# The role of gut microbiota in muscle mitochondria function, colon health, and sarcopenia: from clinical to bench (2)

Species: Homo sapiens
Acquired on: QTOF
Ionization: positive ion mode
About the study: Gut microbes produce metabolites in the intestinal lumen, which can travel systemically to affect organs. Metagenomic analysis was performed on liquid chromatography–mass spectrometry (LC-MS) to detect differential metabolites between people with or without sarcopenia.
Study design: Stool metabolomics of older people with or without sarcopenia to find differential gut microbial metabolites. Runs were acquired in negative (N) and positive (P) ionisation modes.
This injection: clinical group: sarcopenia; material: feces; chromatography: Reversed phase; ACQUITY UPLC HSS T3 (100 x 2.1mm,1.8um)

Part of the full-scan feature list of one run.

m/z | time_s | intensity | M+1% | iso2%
90.5 | 57 | 4.6e3 | 11 | -
59.0 | 57 | 4.2e3 | - | -
72.1 | 57 | 2.7e4 | 4 | -
98.0 | 57 | 1.4e4 | 2 | 19
137.0 | 57 | 5.1e3 | - | -
216.2 | 57 | 3.6e3 | 18 | -
146.1 | 58 | 7.6e3 | - | -
118.1 | 58 | 2.8e3 | - | -
258.0 | 58 | 2.4e3 | - | -
132.1 | 59 | 3.3e3 | - | -
160.1 | 59 | 2.4e5 | 5 | -
101.1 | 59 | 3.7e3 | 12 | -
146.1 | 60 | 2.3e4 | 9 | 2
252.0 | 60 | 8.7e3 | 9 | 4
193.0 | 60 | 4.0e3 | 8 | -
79.0 | 60 | 4.5e5 | 0 | 3
265.1 | 60 | 1.2e5 | 8 | 2
122.1 | 60 | 9.7e4 | 4 | -
144.0 | 60 | 2.1e4 | 6 | -
179.1 | 60 | 2.0e4 | 7 | -
64.0 | 60 | 3.1e3 | - | -
80.0 | 61 | 6.1e3 | - | -
145.1 | 62 | 3.5e4 | - | -
86.1 | 62 | 2.8e4 | 4 | -
128.1 | 62 | 4.5e3 | - | -
491.2 | 64 | 3.4e3 | 23 | -
254.1 | 64 | 3.0e3 | 15 | -
187.2 | 65 | 7.3e3 | - | -
139.1 | 65 | 5.7e3 | - | -
230.2 | 66 | 1.1e5 | 7 | -
173.2 | 66 | 9.1e4 | 6 | 1
100.1 | 66 | 2.3e3 | - | -
922.0 | 67 | 1.8e5 | - | -
160.1 | 67 | 5.6e4 | - | -
204.1 | 67 | 6.9e3 | 11 | -
124.0 | 67 | 2.8e4 | 5 | 3
210.1 | 67 | 8.2e3 | 12 | -
231.2 | 67 | 6.5e3 | - | -
150.1 | 67 | 4.7e3 | - | -
136.1 | 67 | 2.4e3 | - | -
137.0 | 68 | 6.5e4 | 3 | -
132.1 | 68 | 4.7e4 | 5 | -
182.1 | 68 | 1.0e4 | 9 | 4
212.1 | 68 | 7.9e3 | 10 | -
146.1 | 68 | 6.5e3 | - | -
70.1 | 68 | 5.2e3 | - | -
112.1 | 68 | 4.8e3 | - | -
165.1 | 68 | 4.6e3 | 8 | -
159.0 | 68 | 3.4e3 | - | -
195.1 | 68 | 3.1e3 | - | -
128.1 | 68 | 2.2e3 | 16 | -
188.1 | 68 | 2.2e3 | - | -
176.1 | 68 | 2.0e3 | - | -
265.1 | 68 | 3.1e4 | 9 | -
122.1 | 68 | 2.2e4 | 6 | -
159.1 | 68 | 7.4e3 | - | -
144.0 | 68 | 5.7e3 | - | -
165.1 | 68 | 4.6e3 | 8 | -
69.1 | 68 | 3.2e3 | - | -
186.1 | 68 | 2.0e3 | 14 | -
136.1 | 69 | 2.7e4 | 6 | -
119.1 | 69 | 3.4e3 | - | -
99.0 | 70 | 3.2e4 | - | -
125.0 | 70 | 5.8e3 | - | -
252.0 | 70 | 4.2e3 | 9 | -
167.1 | 70 | 2.2e3 | - | -
193.0 | 70 | 2.1e3 | - | -
153.0 | 70 | 1.8e4 | 8 | -
97.0 | 70 | 3.4e3 | - | -
170.1 | 70 | 3.3e3 | - | -
125.0 | 71 | 7.2e3 | - | -
142.1 | 71 | 1.3e4 | 8 | -
159.1 | 72 | 2.2e5 | 6 | -
86.1 | 72 | 1.8e5 | 3 | -
132.1 | 72 | 1.2e5 | 4 | -
230.1 | 72 | 5.1e3 | - | -
229.2 | 74 | 2.1e4 | 9 | -
174.1 | 75 | 1.1e4 | 7 | -
190.1 | 75 | 3.5e3 | 12 | -
194.1 | 75 | 3.4e3 | 19 | -
166.1 | 75 | 2.5e3 | - | -
99.0 | 76 | 3.6e4 | - | -
137.0 | 76 | 1.6e4 | 7 | -
196.1 | 76 | 1.0e4 | 9 | 4
226.1 | 77 | 2.1e3 | 18 | -
137.0 | 77 | 2.2e4 | 5 | -
189.0 | 77 | 6.3e3 | - | -
291.1 | 77 | 3.3e3 | - | -
307.0 | 77 | 2.0e3 | - | -
121.1 | 78 | 3.2e3 | - | -
254.1 | 78 | 3.0e3 | 17 | -
218.1 | 78 | 3.0e3 | 15 | -
264.1 | 78 | 2.7e3 | - | -
152.1 | 79 | 4.4e3 | 18 | -
99.0 | 80 | 4.8e4 | 2 | -
244.2 | 80 | 1.3e4 | 12 | -
182.1 | 81 | 2.9e3 | 10 | -
157.1 | 81 | 2.0e3 | - | -
160.1 | 82 | 7.6e3 | - | -
159.1 | 82 | 7.1e3 | - | -
